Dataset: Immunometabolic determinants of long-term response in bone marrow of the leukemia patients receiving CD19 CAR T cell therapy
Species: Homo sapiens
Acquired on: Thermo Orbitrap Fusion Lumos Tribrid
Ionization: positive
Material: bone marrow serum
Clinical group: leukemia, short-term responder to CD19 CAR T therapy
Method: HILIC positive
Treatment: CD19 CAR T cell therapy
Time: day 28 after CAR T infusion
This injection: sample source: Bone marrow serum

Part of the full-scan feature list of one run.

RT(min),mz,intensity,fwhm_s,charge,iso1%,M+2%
8.40,495.0935,6.9e5,3,1,15,-
8.40,517.0754,5.1e5,3,1,18,-
8.40,186.0762,4.1e5,3,-,-,-
8.40,176.1030,2.8e5,5,-,-,-
8.40,333.1156,2.8e5,3,-,-,-
8.40,140.0706,1.7e5,2,-,-,-
8.42,191.1027,7.8e5,3,-,-,-
8.42,303.0955,1.7e5,3,-,-,-
8.43,186.9954,1.2e6,8,1,4,-
8.43,281.1133,9.3e5,4,1,13,-
8.43,181.0285,6.1e5,26,-,-,-
8.43,235.0668,2.9e5,2,-,-,-
8.43,262.9817,2.7e5,7,-,-,-
8.43,128.9535,2.6e5,3,-,-,-
8.43,325.0773,2.2e5,2,-,-,-
8.44,240.0729,1.5e6,3,1,8,-
8.44,262.0549,1.0e6,3,-,-,-
8.44,140.0019,9.7e5,12,-,-,-
8.44,125.1073,9.1e5,16,-,-,-
8.44,152.0377,5.2e5,3,-,-,-
8.44,268.9985,4.2e5,8,1,30,-
8.44,196.0016,4.1e5,2,-,-,-
8.44,180.9785,3.1e5,8,-,-,-
8.45,219.0854,5.3e5,3,-,-,-
8.45,210.0172,3.0e5,2,-,-,-
8.45,88.0393,1.8e5,3,-,-,-
8.46,166.0533,1.3e6,5,-,-,-
8.46,104.1068,9.8e5,4,-,-,-
8.46,188.0353,8.1e5,2,-,-,-
8.46,227.1005,2.9e5,2,-,-,-
8.46,179.0927,2.1e5,5,-,-,-
8.47,221.0186,1.8e6,3,-,-,-
8.47,101.0709,1.7e6,2,1,12,-
8.47,296.0661,1.1e6,3,-,-,-
8.47,110.0713,8.1e5,4,-,-,-
8.47,189.1234,7.2e5,3,-,-,-
8.47,95.0604,4.9e5,5,-,-,-
8.47,180.0769,4.9e5,4,-,-,-
8.47,515.2126,1.4e6,2,-,-,-
8.47,184.0734,1.2e6,3,-,-,-
8.47,537.1947,8.6e5,2,-,-,-
8.47,264.1191,7.7e5,3,-,-,-
8.47,124.9998,5.3e5,3,-,-,-
8.47,336.0874,5.2e5,2,-,-,-
8.47,86.0964,4.1e5,61,-,-,-
8.47,226.0842,3.6e5,3,-,-,-
8.47,152.0819,2.1e5,5,-,-,-
8.48,148.0733,1.8e6,4,-,-,-
8.48,102.0550,1.2e6,4,-,-,-
8.48,293.1458,9.4e5,3,-,-,-
8.48,85.0284,4.0e5,3,-,-,-
8.48,107.0603,2.7e5,3,-,-,-
8.48,98.9842,2.4e5,3,-,-,-
8.48,146.8312,1.9e5,3,-,-,-
8.48,171.0763,1.7e5,5,-,-,-
8.49,80.0495,8.8e5,4,-,-,-
8.49,79.0416,3.2e5,3,-,-,-
8.49,314.1599,2.2e5,2,-,-,-
8.49,112.0393,2.0e5,5,-,-,-
8.50,129.0660,6.1e5,8,-,-,-
8.50,178.2877,3.7e5,3,-,-,-
8.50,349.0652,2.3e5,5,-,-,-
8.50,477.1613,2.3e5,5,-,-,-
8.51,315.1276,1.7e6,5,-,-,-
8.51,331.0926,7.0e5,6,-,-,-
8.51,353.0743,3.5e5,8,-,-,-
8.51,170.0552,2.1e5,5,-,-,-
8.52,337.1095,1.5e6,6,1,12,-
8.52,185.0324,4.1e5,7,-,-,-
8.52,295.1290,2.9e5,3,-,-,-
8.52,317.1111,2.2e5,2,-,-,-
8.52,233.1246,2.1e5,2,-,-,-
8.52,505.1595,2.0e5,6,-,-,-
8.53,190.1187,1.4e6,3,1,6,-
8.53,104.9923,9.8e5,4,-,-,-
8.53,74.0964,9.2e5,2,-,-,-
8.53,80.1310,9.0e5,4,-,-,-
8.53,527.1421,7.6e5,5,1,16,-
8.53,302.1599,4.2e5,4,-,-,-
8.53,173.0921,3.0e5,3,-,-,-
8.53,371.0471,2.8e5,6,-,-,-
8.53,127.0867,1.8e5,3,-,-,-
8.53,207.0143,1.7e5,9,-,-,-
8.53,84.0808,1.6e5,5,-,-,-
8.54,175.0826,6.2e5,2,-,-,-
8.54,132.0655,2.3e5,4,-,-,-
8.54,157.1699,1.8e5,9,-,-,-
8.54,234.0826,1.7e5,4,-,-,-
8.54,197.0645,1.6e5,2,-,-,-
8.55,511.1740,2.3e5,4,-,-,-
8.55,368.1063,2.0e5,3,-,-,-
8.55,346.1245,1.9e5,3,-,-,-
8.55,533.1564,1.7e5,4,-,-,-
8.56,88.0393,3.9e5,5,-,-,-
8.57,150.0137,1.2e6,4,-,-,-
8.57,83.0604,1.1e6,5,-,-,-
8.57,318.0649,5.6e5,4,-,-,-
8.57,277.0384,2.9e5,2,-,-,-
8.57,266.1729,1.8e5,14,-,-,-
8.58,80.1310,1.0e6,10,1,6,-
